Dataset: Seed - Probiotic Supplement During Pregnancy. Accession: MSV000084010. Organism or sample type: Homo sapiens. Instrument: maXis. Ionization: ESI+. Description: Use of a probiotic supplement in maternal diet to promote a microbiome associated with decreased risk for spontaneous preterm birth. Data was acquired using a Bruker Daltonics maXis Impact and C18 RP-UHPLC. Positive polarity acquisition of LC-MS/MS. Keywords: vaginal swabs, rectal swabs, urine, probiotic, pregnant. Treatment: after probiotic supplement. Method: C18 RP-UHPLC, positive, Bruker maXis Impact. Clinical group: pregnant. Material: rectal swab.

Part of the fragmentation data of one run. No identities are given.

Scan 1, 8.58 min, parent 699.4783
[699.383,40]
[699.479,999]

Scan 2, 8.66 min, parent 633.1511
[223.062,46]
[224.065,28]
[225.063,15]
[268.996,26]
[281.051,30]
[287.008,39]
[299.061,19]
[301.056,41]
[355.070,48]
[356.071,40]
[357.070,86]
[358.060,26]
[361.028,17]
[633.153,999]

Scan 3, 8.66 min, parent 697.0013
[389.269,471]
[633.154,494]
[693.473,999]
[695.434,597]

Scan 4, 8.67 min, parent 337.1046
[256.263,999]
[257.266,157]
[337.102,56]

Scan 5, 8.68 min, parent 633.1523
[149.045,33]
[223.062,53]
[224.063,30]
[225.048,32]
[266.999,23]
[268.997,26]
[283.054,22]
[287.003,20]
[301.058,22]
[355.070,69]
[356.069,57]
[357.069,87]
[360.031,21]
[633.154,999]

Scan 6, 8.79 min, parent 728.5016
[724.974,255]
[725.421,45]
[725.477,119]
[725.549,52]
[728.499,999]

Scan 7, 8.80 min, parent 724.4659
[346.789,130]
[593.327,221]
[621.336,272]
[721.486,145]
[724.466,999]

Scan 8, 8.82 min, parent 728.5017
[724.969,47]
[725.471,64]
[728.502,999]

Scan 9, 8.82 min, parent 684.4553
[284.815,49]
[295.007,62]
[661.440,105]
[661.950,96]
[680.946,265]
[681.454,100]
[681.944,66]
[682.488,75]
[684.459,999]

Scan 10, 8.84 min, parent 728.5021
[117.089,8]
[186.125,7]
[337.108,8]
[447.301,9]
[563.368,7]
[724.970,8]
[725.405,9]
[725.523,10]
[725.559,11]
[726.498,14]
[728.501,999]

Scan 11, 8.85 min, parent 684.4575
[184.886,50]
[680.944,198]
[681.441,171]
[681.549,46]
[684.454,999]

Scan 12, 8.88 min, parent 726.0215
[117.089,78]
[175.131,55]
[337.103,999]
[338.111,189]
[413.264,64]
[505.343,49]
[621.424,51]
[723.531,47]
[724.399,68]
[724.474,45]

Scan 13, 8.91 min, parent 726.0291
[337.103,999]
[722.503,210]
[723.406,347]
[723.525,200]

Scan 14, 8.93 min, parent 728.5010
[184.887,11]
[337.107,27]
[338.115,12]
[342.768,11]
[725.491,13]
[726.487,12]
[728.502,999]

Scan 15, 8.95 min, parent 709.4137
[80.945,46]
[87.043,43]
[284.811,51]
[533.282,47]
[579.271,69]
[651.339,47]
[652.345,51]
[654.363,42]
[706.466,166]
[706.971,85]
[707.175,64]
[707.397,360]
[707.476,215]
[709.417,999]

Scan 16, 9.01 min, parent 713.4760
[264.271,35]
[690.469,51]
[690.982,55]
[709.970,46]
[711.516,52]
[713.477,999]

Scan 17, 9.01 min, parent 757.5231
[755.571,39]
[757.522,999]

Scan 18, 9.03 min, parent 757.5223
[117.089,12]
[175.131,15]
[242.843,11]
[755.570,21]
[757.522,999]

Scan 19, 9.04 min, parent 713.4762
[262.254,184]
[263.253,75]
[337.100,54]
[690.477,64]
[713.478,999]

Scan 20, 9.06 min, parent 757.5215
[117.088,9]
[313.191,6]
[447.292,16]
[457.321,8]
[563.371,7]
[737.499,5]
[755.528,9]
[757.522,999]

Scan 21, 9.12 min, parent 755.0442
[117.091,716]
[175.131,504]
[284.816,442]
[389.250,756]
[447.293,999]
[505.338,380]
[563.373,778]
[564.385,380]
[621.419,354]
[679.460,433]
[733.982,367]
[737.507,389]

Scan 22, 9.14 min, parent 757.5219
[117.090,12]
[186.125,10]
[337.113,6]
[447.291,6]
[505.336,6]
[755.560,6]
[757.522,999]

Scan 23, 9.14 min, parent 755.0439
[175.132,999]
[337.101,808]
[563.392,490]
[621.416,490]
[678.463,515]
[679.466,873]

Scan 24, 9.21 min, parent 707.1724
[223.064,37]
[266.998,16]
[281.050,17]
[283.046,19]
[299.060,24]
[355.070,45]
[356.068,38]
[357.067,75]
[358.068,17]
[359.030,21]
[361.027,30]
[371.102,16]
[431.089,30]
[707.171,999]

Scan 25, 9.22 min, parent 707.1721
[223.062,44]
[266.998,18]
[299.062,23]
[300.062,28]
[301.060,26]
[341.016,22]
[343.017,22]
[355.068,46]
[356.069,54]
[357.069,73]
[358.065,27]
[373.099,21]
[430.090,21]
[707.172,999]

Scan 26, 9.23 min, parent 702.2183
[73.045,108]
[223.063,231]
[224.063,111]
[266.997,182]
[281.049,183]
[285.007,195]
[299.063,253]
[341.015,101]
[355.072,999]
[356.072,410]
[357.064,125]
[359.029,333]
[371.099,204]
[429.090,136]

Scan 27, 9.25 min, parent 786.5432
[80.945,11]
[184.075,10]
[337.110,9]
[365.136,11]
[783.597,16]
[784.178,12]
[784.614,12]
[786.543,999]

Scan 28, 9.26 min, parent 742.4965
[284.813,83]
[719.487,51]
[739.574,146]
[742.501,999]

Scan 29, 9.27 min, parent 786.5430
[117.088,8]
[157.107,7]
[157.121,8]
[389.254,6]
[447.294,7]
[505.335,6]
[563.376,6]
[621.420,6]
[677.451,5]
[679.463,6]
[680.488,6]
[783.587,5]
[786.543,999]

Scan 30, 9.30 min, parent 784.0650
[115.959,407]
[175.132,537]
[186.121,562]
[233.174,407]
[255.154,447]
[284.811,547]
[365.139,397]
[389.253,859]
[447.298,397]
[505.343,999]
[563.372,613]
[621.431,828]
[737.509,417]
[781.195,618]

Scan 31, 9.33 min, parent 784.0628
[81.030,418]
[175.132,509]
[186.122,395]
[215.144,300]
[233.174,425]
[313.202,289]
[337.099,999]
[389.256,908]
[447.305,460]
[505.340,646]
[564.389,597]
[680.460,437]
[782.521,300]

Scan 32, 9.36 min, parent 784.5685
[99.078,396]
[117.090,999]
[175.132,441]
[284.821,659]
[337.106,533]
[342.775,522]
[389.258,467]
[505.341,401]
[563.376,735]
[621.417,756]
[679.457,669]
[737.506,548]
[781.209,619]
[782.538,396]

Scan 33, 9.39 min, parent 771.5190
[117.089,179]
[175.129,71]
[190.901,59]
[233.172,123]
[313.205,79]
[389.250,161]
[447.304,88]
[448.292,68]
[505.338,93]
[563.385,103]
[621.415,65]
[679.453,55]
[737.518,92]
[771.517,999]

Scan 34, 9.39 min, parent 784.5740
[117.087,830]
[389.250,999]

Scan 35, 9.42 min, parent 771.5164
[117.092,40]
[175.128,47]
[284.815,53]
[447.295,51]
[505.339,40]
[737.507,46]
[749.021,42]
[771.519,999]

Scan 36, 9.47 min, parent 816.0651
[184.076,11]
[447.296,11]
[505.334,17]
[813.530,10]
[813.589,10]
[814.544,33]
[816.066,999]

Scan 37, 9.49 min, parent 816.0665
[117.089,19]
[157.122,6]
[175.132,10]
[313.202,7]
[337.104,7]
[389.251,13]
[561.348,6]
[621.425,9]
[814.467,6]
[814.552,32]
[816.065,999]

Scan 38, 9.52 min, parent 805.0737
[117.089,999]
[175.131,520]
[186.120,288]
[233.174,333]
[313.196,244]
[331.210,312]
[389.252,723]
[447.293,811]
[505.336,717]
[563.381,648]
[621.419,610]
[679.463,406]
[737.504,480]
[795.551,344]

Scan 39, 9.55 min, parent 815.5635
[117.089,7]
[447.293,6]
[563.375,8]
[621.418,5]
[815.564,999]

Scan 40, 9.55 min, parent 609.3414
[355.068,17]
[607.327,330]
[609.342,999]

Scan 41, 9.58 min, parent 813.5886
[117.089,589]
[175.131,481]
[186.125,427]
[215.142,293]
[337.102,404]
[447.299,999]
[505.340,800]
[564.385,282]
[621.427,555]
[679.459,326]

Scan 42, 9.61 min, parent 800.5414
[115.073,206]
[117.090,300]
[157.120,141]
[175.131,325]
[186.122,146]
[233.173,144]
[389.249,225]
[447.294,167]
[505.334,264]
[563.378,220]
[621.424,234]
[737.504,179]
[795.551,146]
[800.536,999]

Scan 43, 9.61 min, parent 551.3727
[548.056,313]
[551.374,999]

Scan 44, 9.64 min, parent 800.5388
[115.076,57]
[117.089,90]
[175.135,117]
[331.204,81]
[337.099,66]
[389.251,93]
[447.292,144]
[505.331,99]
[621.423,65]
[679.464,105]
[680.475,62]
[778.034,59]
[797.588,70]
[800.536,999]

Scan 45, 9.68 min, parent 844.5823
[117.087,23]
[337.111,36]
[679.462,23]
[841.585,98]
[841.916,105]
[842.251,57]
[842.573,55]
[842.921,23]
[844.586,999]

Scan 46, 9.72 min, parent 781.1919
[223.059,82]
[283.049,47]
[299.063,76]
[301.055,51]
[355.069,154]
[356.068,131]
[357.068,150]
[359.029,44]
[360.027,45]
[361.026,54]
[371.098,48]
[373.101,69]
[431.087,46]
[781.190,999]

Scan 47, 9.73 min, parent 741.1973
[147.063,236]
[149.043,423]
[167.053,186]
[221.082,255]
[225.039,200]
[239.094,225]
[281.051,798]
[282.051,302]
[299.060,999]
[300.063,206]
[341.017,416]
[355.071,307]
[359.028,427]
[415.034,351]

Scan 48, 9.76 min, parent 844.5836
[99.079,7]
[389.251,11]
[447.291,11]
[505.340,8]
[563.380,11]
[621.418,15]
[679.453,10]
[737.501,9]
[841.582,12]
[841.912,14]
[842.250,21]
[842.596,9]
[842.922,7]
[844.586,999]

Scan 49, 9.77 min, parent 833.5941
[99.079,433]
[117.089,782]
[157.121,399]
[175.130,740]
[186.122,375]
[233.174,441]
[389.251,784]
[447.291,938]
[505.335,999]
[563.379,703]
[621.417,591]
[679.463,839]
[737.506,509]
[795.543,372]

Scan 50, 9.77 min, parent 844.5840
[117.088,7]
[233.174,6]
[337.105,11]
[389.249,15]
[447.300,11]
[505.335,13]
[563.374,10]
[621.419,6]
[737.498,7]
[841.581,9]
[841.919,23]
[842.253,23]
[842.918,6]
[844.585,999]

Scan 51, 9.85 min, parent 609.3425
[117.955,29]
[355.065,23]
[607.329,381]
[609.340,999]

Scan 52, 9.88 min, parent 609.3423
[355.065,53]
[606.335,20]
[607.324,301]
[607.447,26]
[609.342,999]

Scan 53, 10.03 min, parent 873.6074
[190.899,16]
[233.175,15]
[389.249,9]
[409.270,10]
[447.292,18]
[496.334,9]
[506.350,10]
[563.380,10]
[621.414,9]
[679.471,10]
[680.472,9]
[737.500,10]
[853.597,12]
[873.607,999]

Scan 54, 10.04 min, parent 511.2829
[117.961,50]
[142.936,999]
[289.786,53]
[316.796,67]
[318.790,127]
[319.802,51]
[336.803,73]
[354.806,49]
[361.795,69]
[363.788,171]
[381.801,66]
[408.784,131]
[426.794,63]
[453.782,64]

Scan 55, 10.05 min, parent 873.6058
[117.088,18]
[175.129,9]
[186.123,22]
[215.140,12]
[423.321,21]
[447.287,10]
[467.305,11]
[505.333,15]
[545.358,11]
[554.374,9]
[621.417,11]
[679.452,15]
[795.546,10]
[873.605,999]

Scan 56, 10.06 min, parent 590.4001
[117.959,41]
[142.936,641]
[174.069,42]
[177.127,62]
[333.203,45]
[467.301,34]
[511.284,85]
[512.296,34]
[590.399,999]

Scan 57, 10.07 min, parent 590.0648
[142.936,569]
[189.004,52]
[511.288,35]
[559.018,50]
[590.065,999]

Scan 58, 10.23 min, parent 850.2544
[223.062,188]
[281.050,140]
[285.008,98]
[299.061,200]
[341.017,148]
[355.070,999]
[356.071,304]
[357.067,196]
[359.028,188]
[360.030,107]
[371.100,359]
[372.100,126]
[429.088,247]
[445.121,141]

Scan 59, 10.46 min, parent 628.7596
[73.046,58]
[115.961,72]
[223.063,106]
[224.057,56]
[225.042,73]
[266.996,52]
[281.053,44]
[285.008,107]
[299.058,101]
[355.068,162]
[356.068,109]
[429.096,48]
[447.292,46]
[628.761,999]

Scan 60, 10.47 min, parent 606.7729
[115.963,460]
[117.089,999]
[157.120,619]
[174.070,399]
[175.134,746]
[261.133,375]
[603.410,478]

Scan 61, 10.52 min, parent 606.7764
[87.043,324]
[99.077,943]
[115.074,529]
[115.965,534]
[117.088,922]
[175.130,999]

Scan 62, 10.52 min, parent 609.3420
[87.041,56]
[99.077,57]
[108.083,27]
[115.075,65]
[117.087,89]
[157.121,32]
[175.132,94]
[233.172,33]
[607.325,273]
[609.338,999]

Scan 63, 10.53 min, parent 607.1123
[81.068,308]
[115.076,584]
[115.960,353]
[117.090,999]
[157.118,566]
[175.128,624]
[233.173,606]
[605.418,433]

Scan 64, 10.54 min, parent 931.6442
[115.961,40]
[157.102,46]
[186.124,36]
[389.249,53]
[621.415,55]
[622.430,53]
[679.453,33]
[737.508,40]
[795.553,47]
[853.594,31]
[911.635,52]
[931.647,999]

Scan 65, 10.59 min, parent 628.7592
[117.088,36]
[174.069,23]
[223.060,26]
[267.999,25]
[285.008,28]
[355.070,68]
[389.252,52]
[409.262,36]
[447.295,59]
[467.304,25]
[505.334,25]
[563.375,51]
[621.420,45]
[628.759,999]

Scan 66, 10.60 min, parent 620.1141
[289.942,61]
[331.953,122]
[351.960,93]
[353.955,53]
[393.969,191]
[413.977,143]
[415.972,113]
[455.988,202]
[457.985,59]
[475.994,192]
[477.990,329]
[540.007,999]
[541.008,99]
[558.018,299]

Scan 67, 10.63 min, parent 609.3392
[87.043,70]
[99.078,66]
[115.073,38]
[117.090,85]
[157.120,61]
[175.130,46]
[291.212,25]
[355.074,28]
[447.293,28]
[607.327,342]
[609.338,999]

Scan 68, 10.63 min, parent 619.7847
[289.943,45]
[331.952,86]
[351.958,86]
[393.969,176]
[413.975,93]
[415.971,130]
[455.987,149]
[457.982,66]
[475.993,196]
[477.989,317]
[540.006,999]
[541.009,117]
[558.017,282]

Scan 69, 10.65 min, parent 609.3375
[87.042,36]
[99.079,45]
[115.076,25]
[117.089,115]
[117.957,23]
[175.130,41]
[355.071,28]
[356.071,26]
[607.328,221]
[609.337,999]

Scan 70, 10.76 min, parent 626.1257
[541.009,112]
[559.020,42]
[622.028,61]
[623.032,999]
[624.034,253]

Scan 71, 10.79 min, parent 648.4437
[115.961,37]
[117.087,31]
[157.101,25]
[177.127,32]
[204.090,23]
[337.105,108]
[389.253,22]
[438.286,27]
[447.295,49]
[505.326,39]
[525.350,31]
[563.369,27]
[621.434,37]
[648.441,999]

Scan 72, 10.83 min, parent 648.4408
[115.960,19]
[117.089,22]
[117.956,15]
[175.134,14]
[331.207,17]
[337.105,69]
[389.254,23]
[409.266,16]
[409.765,14]
[447.294,27]
[467.314,16]
[545.365,16]
[621.416,29]
[648.441,999]

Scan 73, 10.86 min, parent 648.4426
[175.067,14]
[331.212,12]
[337.105,71]
[380.245,25]
[389.246,43]
[409.264,29]
[438.285,22]
[447.292,43]
[467.306,14]
[496.327,14]
[505.331,19]
[563.385,22]
[621.417,31]
[648.442,999]

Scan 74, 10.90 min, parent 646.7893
[115.963,327]
[117.089,395]
[157.100,519]
[313.199,542]
[337.103,951]
[351.228,347]
[389.251,737]
[409.267,999]
[438.277,531]
[447.294,494]
[467.309,804]
[467.814,313]
[563.372,384]
[621.421,423]

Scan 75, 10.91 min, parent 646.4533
[101.095,332]
[115.963,369]
[117.958,556]
[337.102,460]
[389.249,820]
[409.263,627]
[409.768,332]
[438.282,999]
[438.781,338]
[447.298,587]
[467.310,899]
[505.337,599]
[563.374,349]
[621.417,349]

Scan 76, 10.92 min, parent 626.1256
[478.992,50]
[541.010,106]
[622.029,118]
[623.032,999]
[624.033,239]

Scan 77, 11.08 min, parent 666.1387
[80.946,721]
[337.100,891]
[371.236,505]
[389.247,925]
[409.266,522]
[438.297,743]
[447.293,607]
[467.306,891]
[583.394,437]
[609.340,710]
[663.461,999]

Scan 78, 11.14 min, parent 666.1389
[313.200,709]
[351.219,725]
[380.247,899]
[389.254,703]
[409.261,675]
[409.769,625]
[437.280,553]
[467.814,860]
[496.333,697]
[496.836,720]
[525.351,821]
[563.374,720]
[621.419,999]
[663.464,826]

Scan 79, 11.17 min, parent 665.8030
[117.089,999]
[175.127,610]
[351.223,739]
[380.247,720]
[409.262,596]
[438.288,937]
[447.289,773]
[467.809,615]
[496.339,889]
[505.343,711]
[621.430,744]
[662.479,600]
[663.437,619]
[663.470,744]

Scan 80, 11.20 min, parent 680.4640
[337.102,652]
[365.133,570]
[366.138,397]
[495.270,193]
[496.263,184]
[559.522,208]
[663.461,167]
[677.107,206]
[677.462,254]
[680.462,999]

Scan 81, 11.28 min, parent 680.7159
[226.948,203]
[337.107,426]
[365.133,642]
[677.132,181]
[677.451,346]
[677.785,395]
[678.110,216]
[680.719,999]

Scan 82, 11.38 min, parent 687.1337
[90.976,19]
[129.986,15]
[175.029,19]
[216.918,24]
[447.294,15]
[667.459,63]
[667.788,55]
[668.121,29]
[685.439,169]
[687.135,999]

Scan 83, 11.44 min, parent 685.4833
[129.986,780]
[158.960,696]
[175.131,696]
[216.922,727]
[218.915,575]
[226.954,734]
[409.269,598]
[438.289,916]
[447.286,931]
[496.331,999]
[525.362,643]
[667.456,651]
[679.478,901]

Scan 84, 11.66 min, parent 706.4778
[129.985,73]
[216.918,65]
[265.969,54]
[365.139,75]
[473.981,62]
[686.805,999]
[687.139,697]
[687.473,398]
[687.811,200]
[688.150,85]
[706.486,643]

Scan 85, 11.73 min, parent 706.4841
[132.985,41]
[158.960,45]
[200.950,29]
[216.919,53]
[226.950,66]
[265.960,25]
[365.138,68]
[686.800,226]
[687.138,142]
[687.468,124]
[687.807,96]
[706.483,999]

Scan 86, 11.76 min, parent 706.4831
[90.974,29]
[129.984,20]
[140.070,15]
[175.031,18]
[216.925,23]
[226.949,33]
[365.132,34]
[621.425,16]
[686.800,119]
[687.139,105]
[687.472,70]
[687.803,29]
[706.484,999]

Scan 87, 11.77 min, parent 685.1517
[129.987,458]
[140.069,381]
[158.965,404]
[216.918,954]
[218.920,395]
[226.950,999]
[371.232,400]
[438.273,445]
[505.325,350]
[681.215,354]
[681.591,359]

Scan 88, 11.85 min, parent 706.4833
[90.975,14]
[129.985,12]
[200.952,6]
[226.946,15]
[337.103,6]
[365.132,13]
[380.238,9]
[409.267,8]
[438.284,6]
[439.290,7]
[447.288,9]
[686.807,7]
[687.474,7]
[706.485,999]

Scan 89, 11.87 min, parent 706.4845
[80.947,6]
[129.987,10]
[158.963,6]
[216.921,10]
[226.952,11]
[365.119,8]
[409.270,7]
[438.289,8]
[438.791,7]
[467.316,11]
[696.514,6]
[706.484,999]

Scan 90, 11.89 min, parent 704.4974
[129.985,200]
[158.965,200]
[186.124,239]
[200.947,203]
[216.921,229]
[226.950,999]
[380.243,257]
[380.747,259]
[389.245,208]
[438.285,239]
[467.298,295]
[467.804,321]
[497.322,290]
[679.462,205]

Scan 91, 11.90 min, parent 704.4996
[157.102,237]
[158.965,264]
[216.918,273]
[226.951,999]
[265.957,240]
[355.069,404]
[374.087,249]
[380.742,252]
[389.255,240]
[409.270,340]
[438.283,383]
[447.290,267]
[525.349,316]
[701.160,304]

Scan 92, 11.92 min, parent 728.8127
[90.974,41]
[129.986,86]
[158.964,66]
[216.920,93]
[226.951,66]
[685.427,95]
[686.441,61]
[706.146,640]
[706.482,999]
[706.815,545]
[707.151,151]
[707.492,201]
[725.505,46]
[726.156,41]
